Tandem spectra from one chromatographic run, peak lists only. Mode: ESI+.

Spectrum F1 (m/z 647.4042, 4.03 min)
215.1278 100
647.4064 26
89.0598 15
133.0864 14
259.1522 13
629.3741 12
303.1824 11
611.3602 9
216.1300 7
347.2050 4
391.2324 4
241.1447 4
630.3834 4

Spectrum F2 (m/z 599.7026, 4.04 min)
89.0594 100
133.0867 89
177.1133 75
232.1282 32
215.1300 28
102.0680 23
221.1344 22
146.0925 21
188.1039 20
254.1418 18
243.1476 17
265.1694 16
103.0371 16
199.1216 15

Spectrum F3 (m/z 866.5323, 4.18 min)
215.1284 100
866.5373 76
259.1548 40
303.1823 16
133.0864 9
387.2461 8
544.7966 8
422.7238 8
660.4356 8
726.4642 7
211.1442 7
151.0722 6
417.2530 6
396.2661 6

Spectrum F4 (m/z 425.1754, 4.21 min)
425.1788 100
121.0796 46
117.0903 23
124.0820 16
406.2690 16
394.2583 14
222.1571 14
305.1287 12
253.1595 12
367.1696 12
134.0950 11
90.9773 11
175.1364 11
247.1475 11

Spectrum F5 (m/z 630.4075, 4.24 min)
199.1325 100
630.4095 85
89.0606 30
596.3829 22
229.1460 20
200.1373 19
595.3768 18
177.1101 17
210.1177 16
331.2238 13
80.0565 12
243.1215 12
511.2336 11
117.0900 10

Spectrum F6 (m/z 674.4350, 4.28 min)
199.1319 100
674.4259 75
639.3922 29
89.0610 20
131.0693 19
133.0850 18
166.0918 18
87.0425 15
311.1590 11
551.3611 11
200.1364 10
254.1441 10
346.1731 10
671.6450 10

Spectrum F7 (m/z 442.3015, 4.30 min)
143.1075 100
425.2753 44
144.1106 14
442.2954 13
440.2588 6
89.0615 5
355.1890 4

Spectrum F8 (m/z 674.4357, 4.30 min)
199.1352 100
133.0865 88
674.4302 61
177.1113 46
200.1350 33
87.0410 20
166.0997 17
360.8748 14
89.0611 14
507.3417 14
639.4019 12
164.1272 12
306.2089 12
102.0381 12

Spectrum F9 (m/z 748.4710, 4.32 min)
229.1443 100
748.4741 86
273.1709 25
713.4389 14
371.1261 12
705.9755 11
726.8575 11
426.7494 11
362.1948 10
452.2099 10
593.2281 10
211.1310 10
89.0548 10
387.1853 10

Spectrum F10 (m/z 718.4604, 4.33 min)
199.1319 100
718.4650 86
89.0586 35
221.1392 22
196.1383 15
200.1348 14
273.1589 14
209.1266 13
367.2072 12
145.0963 12
287.1755 11
535.3693 11
716.4497 11
686.4227 11

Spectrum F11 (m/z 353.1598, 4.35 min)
353.1569 100
235.1304 45
175.1089 18
351.2148 12
143.0778 9
295.1401 8
151.0996 8
159.1150 7
297.1848 6
115.0758 6
131.0880 6
233.1185 6
293.1346 6
158.8413 5

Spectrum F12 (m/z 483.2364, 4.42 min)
483.2380 100
481.2435 11
363.7095 10
240.9877 9
177.1229 9
311.2415 9
413.2741 9
399.1285 8
481.2740 8
277.2038 8
229.1521 8
367.1100 8
474.2956 8
387.1949 7

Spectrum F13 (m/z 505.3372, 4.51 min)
505.3332 100
503.3130 11
227.1232 6
327.1559 5
429.2154 4
371.2040 4
465.2769 4
476.2904 4
439.3264 4
457.5460 4
157.1053 4
247.1770 4
149.0931 4
215.1284 4

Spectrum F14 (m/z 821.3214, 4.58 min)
821.3206 100
819.4402 26
794.1524 17
177.1130 12
405.2420 12
623.3411 11
193.0536 11
720.3551 11
233.0655 11
353.2220 11
264.1811 10
801.1919 10
375.2074 10
367.1154 9

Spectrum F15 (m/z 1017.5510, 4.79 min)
509.2762 100
510.2791 43
410.2043 33
199.1453 24
263.1357 21
247.1485 21
346.2070 19
120.0795 17
481.2796 16
362.2082 14
411.1973 14
511.2832 14
311.1381 12
219.1546 11

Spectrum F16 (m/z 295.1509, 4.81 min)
235.1315 100
292.1286 44
93.0704 25
283.2146 23
99.0793 21
277.2253 18
133.0821 16
81.0722 15
107.0861 15
109.0981 14
134.9893 14
293.2118 13
121.1040 13
175.1101 13

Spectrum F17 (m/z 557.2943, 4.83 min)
557.2925 100
555.2560 12
259.1742 4
276.1756 4
309.8396 4
296.1678 4
261.1310 4
344.7086 3
249.1228 3
218.0985 3
265.1448 3
277.0924 3
555.3511 3
155.0995 3

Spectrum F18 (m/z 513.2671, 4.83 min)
513.2665 100
511.2446 13
489.2125 9
119.0853 9
120.0813 8
221.1391 7
511.2104 7
197.1609 6
317.1958 6
461.2203 6
432.1634 6
157.1011 6
397.2396 6
443.2121 6

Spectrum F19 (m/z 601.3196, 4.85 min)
601.3202 100
599.2643 11
117.0573 10
200.1270 10
133.0885 9
389.2272 8
175.0983 7
155.0920 7
599.3812 6
159.0154 6
582.3250 6
481.2483 6
225.1236 5
539.2486 5

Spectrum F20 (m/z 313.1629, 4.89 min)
313.1597 100
137.0912 16
311.2169 12
127.9929 11
255.1292 11
126.0311 10
151.1104 9
135.1158 9
111.0857 8
139.1102 8
209.0872 8
239.1627 8
174.9039 7
95.0830 7

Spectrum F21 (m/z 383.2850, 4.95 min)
171.1377 100
172.1418 12
365.2527 9

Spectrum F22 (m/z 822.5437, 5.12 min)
171.1386 100
822.5433 60
89.0607 10
172.1431 10
133.0863 8
805.5106 5

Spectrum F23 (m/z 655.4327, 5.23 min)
371.2592 100
389.2704 45
325.2511 39
372.2632 30
655.4323 21
353.2456 21
343.1324 19
390.2701 16
98.9839 16
653.2716 11
326.2527 10
149.1321 9
267.1714 8
357.1497 7

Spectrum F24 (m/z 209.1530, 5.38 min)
209.1548 100
150.0636 11
168.0745 8
167.8554 7
179.1049 6
149.1287 5
123.1170 4
149.0605 3
151.0052 3

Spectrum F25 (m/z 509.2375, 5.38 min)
509.2391 100
99.0425 11
451.2585 11
389.1891 10
197.1630 10
355.6839 8
449.2195 8
369.2257 8
167.1179 8
405.2083 7
507.1667 7
218.0990 7
235.1479 7
338.9989 7

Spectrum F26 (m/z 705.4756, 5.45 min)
357.2784 100
358.2824 27
355.2638 10
373.2717 9
375.2908 6
215.1804 5
247.1700 5
337.2540 5
339.2676 4

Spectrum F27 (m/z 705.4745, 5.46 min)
357.2792 100
355.2648 91
373.2742 81
358.2822 38
356.2661 32
337.2518 22
374.2794 20
375.2897 13
247.1674 12
225.1641 11
261.1829 9
147.1182 9
376.2926 8
285.2195 8

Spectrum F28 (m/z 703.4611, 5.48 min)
355.2639 100
373.2744 70
357.2777 44
374.2745 29
337.2520 23
225.1649 18
356.2678 15
345.2063 14
285.1810 13
358.2820 11
283.2073 11
313.2159 9
357.1498 9
121.1027 8

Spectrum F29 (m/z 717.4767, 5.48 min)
373.2738 100
355.2622 84
357.2764 44
356.2676 23
337.2514 23
374.2778 19
159.1189 14
643.3365 11
358.2801 9
714.3479 9
225.1627 9
319.2397 7
338.2532 7
89.0615 6

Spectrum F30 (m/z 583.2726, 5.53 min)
583.2772 100
581.2943 72
171.1361 13
523.2470 12
461.2528 11
521.2820 11
463.2275 7
401.2396 7
201.1626 6
343.1833 6
131.0846 5
522.2744 4
89.0596 4
145.0992 4

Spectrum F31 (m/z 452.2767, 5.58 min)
311.2605 100
452.2792 59
434.2682 30
312.2603 23
280.2661 10
121.1012 9
171.1343 8
309.2418 8
391.2244 7
432.6755 7
216.0608 6
436.3423 6
423.1281 6
409.2360 6

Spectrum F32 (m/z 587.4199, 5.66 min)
199.1694 100
569.3885 21
587.4203 19
200.1726 13
570.3927 8
133.0862 5
89.0591 4

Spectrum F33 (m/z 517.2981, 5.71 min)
517.2995 100
184.0744 13
363.1604 4
104.1066 4
124.9998 3
199.1688 3
459.2957 2
79.0533 2
468.2884 2
133.0976 2
323.2645 2
275.2037 2
201.1743 2
309.1874 2

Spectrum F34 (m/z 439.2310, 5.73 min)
439.2324 100
437.2516 28
379.2109 18
319.1903 13
95.0844 11
380.2165 8
177.1662 8
199.1680 7
121.1017 6
135.1182 6
320.1837 4
259.1693 4
99.0783 3
150.1334 3

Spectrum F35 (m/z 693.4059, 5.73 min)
693.4052 100
691.4684 20
371.1623 9
635.3936 9
227.2025 6
209.1241 5
200.1709 4
199.1740 4
367.1932 4
690.4341 4
580.0256 4
691.3608 4
115.0695 3
222.1439 3

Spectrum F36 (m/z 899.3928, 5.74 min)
899.3937 100
897.4169 37
897.3487 11
819.3880 9
599.2821 9
839.3591 9
131.0787 9
837.4097 8
659.3054 8
779.3541 7
89.0584 7
173.1366 7
195.1183 7
119.0901 6

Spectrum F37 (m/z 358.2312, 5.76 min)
177.1633 100
95.0847 32
121.1022 28
107.0846 23
237.1841 19
135.1153 16
81.0690 13
297.2139 12
109.1003 11
93.0687 11
178.1662 9
83.0851 8
195.1808 7
238.1859 7

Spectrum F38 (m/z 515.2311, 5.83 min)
394.1825 100
515.2332 73
378.1853 42
473.1906 25
497.2247 22
396.1947 16
469.2326 14
277.1001 14
381.2654 14
362.1138 14
395.1928 12
249.1077 12
275.2017 12
380.1940 10

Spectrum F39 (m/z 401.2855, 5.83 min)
401.2852 100
207.1716 13
267.1927 8
207.2153 6
147.0663 5
215.1823 5
257.1115 5
371.7623 5
149.1331 5
281.2480 5
285.9471 5
268.1562 4
133.0820 4
135.1149 4

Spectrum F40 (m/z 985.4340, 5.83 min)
985.4342 100
983.4507 90
981.4247 31
133.0875 27
925.4063 26
982.4333 25
981.4661 20
363.2313 19
745.3467 18
926.3975 16
805.3790 14
185.1324 13
866.4081 13
863.4172 12

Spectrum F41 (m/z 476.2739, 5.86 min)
476.2781 100
433.2324 81
313.2748 33
434.2358 32
353.2664 14
454.1724 13
415.2204 13
179.1879 8
120.9624 8
195.0015 8
133.0870 7
177.1163 7
238.1470 7
472.1758 7

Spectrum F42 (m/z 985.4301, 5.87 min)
985.4280 100
983.4428 47
925.4052 18
454.2933 14
926.4398 10
924.4418 10
89.0588 9
191.0834 8
423.2574 8
566.3051 8
303.2120 8
625.2819 8
199.1431 8
685.3608 8

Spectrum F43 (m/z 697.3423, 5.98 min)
697.3447 100
695.3627 78
694.4443 37
637.3177 27
517.2739 20
693.4360 18
635.3404 15
133.0876 14
577.2986 14
695.4438 11
575.3229 10
119.0845 8
638.3213 7
101.0598 6

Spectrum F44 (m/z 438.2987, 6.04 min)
438.3010 100
266.2831 37
284.2979 16
177.1643 15
377.2346 14
261.2221 13
267.2856 12
142.0231 12
95.0851 11
159.1183 11
317.1998 10
285.2998 9
364.2549 9
165.1250 8

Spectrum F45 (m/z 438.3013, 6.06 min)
438.2993 100
266.2853 73
377.2286 50
177.1605 35
317.2122 28
131.0694 26
379.2058 25
416.2050 25
135.1184 23
99.0678 21
176.1159 21
96.0891 20
261.1607 20
401.3037 20

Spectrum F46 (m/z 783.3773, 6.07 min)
783.3835 100
781.3994 83
89.0598 25
721.3727 21
724.3707 16
663.3361 16
133.0849 13
723.3652 12
661.3435 12
543.2873 11
714.4294 11
779.4673 10
221.1377 9
171.1402 9

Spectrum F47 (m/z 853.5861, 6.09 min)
853.5896 100
850.5609 6
309.1934 4
849.5712 4
851.5029 3
849.6314 3
789.4528 3
133.1049 3
265.1725 2
615.3466 2
199.1406 2
480.3124 2
348.2494 2
839.8459 2

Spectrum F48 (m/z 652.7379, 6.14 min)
133.0852 100
89.0585 79
652.7336 77
177.1127 50
650.7500 44
247.2046 27
651.0825 24
87.0430 21
221.1349 20
646.7222 20
291.2267 18
333.2190 17
407.2062 17
85.1002 17

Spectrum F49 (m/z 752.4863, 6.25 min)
752.4868 100
749.4510 4
749.9520 4
551.3055 3
133.0859 3
750.4551 2
228.2045 2
89.0593 2
227.1998 2
177.1127 2

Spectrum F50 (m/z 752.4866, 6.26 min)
752.4863 100
551.3046 3
749.9543 2
227.2008 2
749.4500 2
228.2028 2

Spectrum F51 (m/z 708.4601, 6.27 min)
708.4601 100
507.2772 3
133.0858 2
89.0592 1

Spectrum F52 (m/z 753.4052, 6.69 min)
753.4037 100
750.4683 36
749.4683 29
751.4252 24
751.4763 18
693.3818 12
325.2751 11
633.3647 9
307.2664 7
513.3179 7
453.2968 7
89.0604 6
133.0878 6
573.3382 5

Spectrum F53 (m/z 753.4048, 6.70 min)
753.4046 100
750.4713 49
749.4660 38
751.4733 26
751.4286 22
693.3787 15
573.3406 8
453.3014 8
633.3628 8
513.3215 6
694.3817 6
325.2760 4
634.3714 3
89.0579 3

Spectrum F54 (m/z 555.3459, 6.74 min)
555.3477 100
227.2009 91
255.2324 63
228.2022 23
553.3053 15
256.2334 14
177.1128 11
257.2273 11
89.0608 10
133.0863 7
552.8806 7
135.1168 5
166.0897 5
188.1023 5

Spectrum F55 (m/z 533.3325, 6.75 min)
533.3292 100
255.2320 84
531.3491 33
227.1998 19
133.0855 14
256.2344 11
177.1137 9
307.2601 6
221.1376 5
530.8427 5
166.0893 4
522.8469 4
419.2189 4
89.0590 4

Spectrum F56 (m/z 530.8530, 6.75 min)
255.2315 100
256.2348 23
529.2955 14
89.0603 13
133.0851 12
529.3314 8
530.8517 7
522.3396 7
522.8448 5
377.2146 5
359.2441 5
528.3284 4
221.1373 4

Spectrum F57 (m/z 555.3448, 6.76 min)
555.3476 100
227.1992 97
255.2308 53
553.3315 24
257.2288 14
228.2050 11
552.8619 10
256.2325 10
89.0605 8
493.3218 7
105.0709 7
133.0899 6
259.2472 5
109.1006 5

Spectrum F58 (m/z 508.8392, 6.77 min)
255.2304 100
227.2016 50
256.2365 19
133.0859 19
507.2908 14
89.0578 13
177.1111 7
199.1257 5
109.1037 4
188.1021 4

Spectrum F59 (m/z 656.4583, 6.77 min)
227.2009 100
656.4644 64
87.0435 17
228.2057 16
133.0869 11
89.0580 7
177.1092 7
102.0677 6
131.0696 6
653.3895 6
255.2384 6
175.0956 5
135.1183 5
653.3580 4

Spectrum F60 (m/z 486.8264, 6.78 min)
255.2308 100
256.2356 18
89.0586 12
211.2076 6
133.0855 6
485.2681 5
485.3069 4

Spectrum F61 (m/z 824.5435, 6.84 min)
824.5439 100
255.2312 3
820.5883 2
595.3294 2
256.2342 2
821.5898 2

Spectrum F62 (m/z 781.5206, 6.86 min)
779.5136 100
781.5214 11

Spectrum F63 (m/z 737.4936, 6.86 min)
735.4875 100
737.4935 11

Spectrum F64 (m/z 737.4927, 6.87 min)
735.4871 100
737.4930 11

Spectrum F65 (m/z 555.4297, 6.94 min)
255.2319 100
537.3998 21
256.2355 18
555.4287 9
538.4026 7

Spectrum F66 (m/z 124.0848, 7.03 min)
124.0868 100
123.0890 14
124.0399 6
123.0525 3

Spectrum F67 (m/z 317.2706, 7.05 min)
255.2312 100
298.3097 47
256.2357 25
109.1017 12
211.2054 8
123.1166 8
268.3007 8
299.3169 8
237.1086 5
175.1517 5
82.0742 5
257.2429 5
95.0818 4
280.2964 4

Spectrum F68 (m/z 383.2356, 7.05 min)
381.2647 100
159.1149 90
301.2350 70
227.2001 61
145.1020 44
151.1505 44
137.1271 43
97.0905 39
365.9983 39
171.1229 38
239.2061 38
175.1076 36
93.0711 34
247.2449 33

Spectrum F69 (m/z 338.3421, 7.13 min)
338.3387 100
321.3178 23
97.0992 10
142.1249 9
86.0635 8
280.9317 8
149.1376 7
261.2174 7
86.0944 7
111.1118 7
121.1031 7
85.0631 6
128.1019 6
226.2118 6

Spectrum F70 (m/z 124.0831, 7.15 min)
124.0871 100
123.0925 11
123.0428 4

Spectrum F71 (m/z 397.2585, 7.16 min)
397.2578 100
140.0738 5
149.1307 5
147.0827 5
177.1162 4
378.1748 4
379.3557 4
253.1402 4
327.1566 4
205.9875 4
133.0715 3
147.1189 3
175.1452 3
379.2895 3

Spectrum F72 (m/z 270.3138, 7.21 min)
270.3156 100
223.1274 12
212.2130 8
111.1147 7
230.2238 6
227.1332 5
143.0843 5
97.1020 4

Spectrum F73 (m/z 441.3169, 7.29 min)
441.3190 100
109.1017 18
261.2649 15
339.2346 12
81.0689 12
123.1174 12
439.2845 10
317.9557 9
438.2927 9
117.0993 9
177.1665 9
97.1072 8
203.1329 8
125.1339 8

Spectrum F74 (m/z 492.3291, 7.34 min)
283.2641 100
284.2671 23
89.0586 10
133.0850 7
239.2407 6
166.0895 6
85.1023 4

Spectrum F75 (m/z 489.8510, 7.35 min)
283.2627 100
284.2666 17
488.3003 11
133.0852 9
89.0601 7
188.1024 5
171.1365 4

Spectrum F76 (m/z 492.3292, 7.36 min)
283.2634 100
284.2665 23
133.0851 6
489.3051 6
89.0584 5
373.2157 4

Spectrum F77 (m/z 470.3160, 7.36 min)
283.2627 100
284.2653 26
470.3137 13
95.0863 7
133.0845 6
85.0991 6
89.0597 6
329.2319 5
285.2671 5
166.0887 5

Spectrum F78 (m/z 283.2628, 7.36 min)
283.2657 100
151.1452 16
208.1812 12
133.0845 12
135.1177 11
152.0738 10
121.1030 8
213.8780 8
160.1253 8
195.1258 8
264.2494 8
199.1320 8
223.1662 8
108.0945 7

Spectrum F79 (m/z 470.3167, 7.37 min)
283.2631 100
284.2658 18
470.3162 12
239.2403 9
89.0582 7
133.0845 5

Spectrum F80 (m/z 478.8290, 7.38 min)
283.2632 100
133.0868 21
89.0589 20
284.2632 11
239.2387 8
255.2309 8
95.0848 7
199.1708 5
177.1195 4

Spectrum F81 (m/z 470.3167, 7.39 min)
283.2639 100
284.2677 21
239.2390 12
322.3126 10
159.0905 8
468.3258 7
89.0563 7
188.0687 7
375.2142 6
245.8158 6
421.4216 5
177.1096 5
219.1403 5
81.0684 5

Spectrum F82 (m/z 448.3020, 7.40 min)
283.2646 100
98.9831 26
183.1758 23
284.2671 22
133.0867 17
177.1112 14
239.2406 14
281.1884 13
290.2624 12
141.0581 12
81.0699 11
166.0876 10
361.3121 10
297.2845 10

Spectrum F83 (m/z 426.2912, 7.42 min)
283.2643 100
239.2315 12
83.0817 11
204.0812 9
334.1931 8
85.0971 8
169.1939 7
375.1892 7
81.0723 7
333.1678 7
205.1258 6
237.1175 6
97.0979 6
175.1087 5

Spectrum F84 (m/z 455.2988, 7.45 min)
455.2989 100
453.3185 10
395.7327 10
95.0877 6
237.2334 6
268.1764 6
81.0697 6
295.2585 6
204.1829 6
267.2007 6
173.1289 5
177.1607 5
218.1712 5
187.1610 5

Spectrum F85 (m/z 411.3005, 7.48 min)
411.2991 100
197.1094 17
267.1809 11
409.3120 10
256.0523 9
393.2999 8
210.1162 8
211.1226 8
356.2453 8
202.0882 7
232.1738 7
395.2890 7
269.2106 5
211.0966 5

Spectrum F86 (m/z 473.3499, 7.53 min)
283.2627 100
470.3127 26
473.3560 22
284.2690 21
471.3229 16
85.1026 5
309.2749 5
285.2721 5
273.1580 5
116.9167 5
101.0188 4
194.9477 4

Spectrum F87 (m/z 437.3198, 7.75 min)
437.3229 100
98.9828 21
394.9128 2
435.3063 2
87.0420 2
261.2621 2
261.2366 2
377.1843 2
83.0861 2
267.0904 2
151.1468 1
179.0965 1
235.2458 1
81.0705 1

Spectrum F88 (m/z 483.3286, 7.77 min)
481.3500 100
483.3269 97
481.2679 7
227.2049 5
165.1670 5
279.7191 5
387.0344 5

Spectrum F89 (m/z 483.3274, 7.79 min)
481.3515 100
483.3286 27
481.5540 4

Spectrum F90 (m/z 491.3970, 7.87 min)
311.2940 100
297.2796 69
133.0865 35
89.0588 22
298.2876 19
312.2993 14
199.1696 13
171.1397 12
283.2592 12
227.2001 7
172.1291 7
377.1909 7
265.1627 7
284.2720 7

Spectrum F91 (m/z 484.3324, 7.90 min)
311.2952 100
312.2986 34
89.0599 9
85.1030 5
144.0779 4
115.1134 4

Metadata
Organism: Homo sapiens
Acquired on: maXis impact HD
Preparation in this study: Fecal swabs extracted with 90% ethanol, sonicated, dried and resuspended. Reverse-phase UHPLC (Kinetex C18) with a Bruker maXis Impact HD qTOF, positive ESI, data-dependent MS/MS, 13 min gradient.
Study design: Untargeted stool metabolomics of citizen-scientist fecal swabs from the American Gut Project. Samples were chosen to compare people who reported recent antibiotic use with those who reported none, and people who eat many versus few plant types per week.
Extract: 90% ethanol-water
Material: stool (fecal swab)
Method: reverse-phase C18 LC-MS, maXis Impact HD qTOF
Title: American Gut Phase 1 - Metabolomics
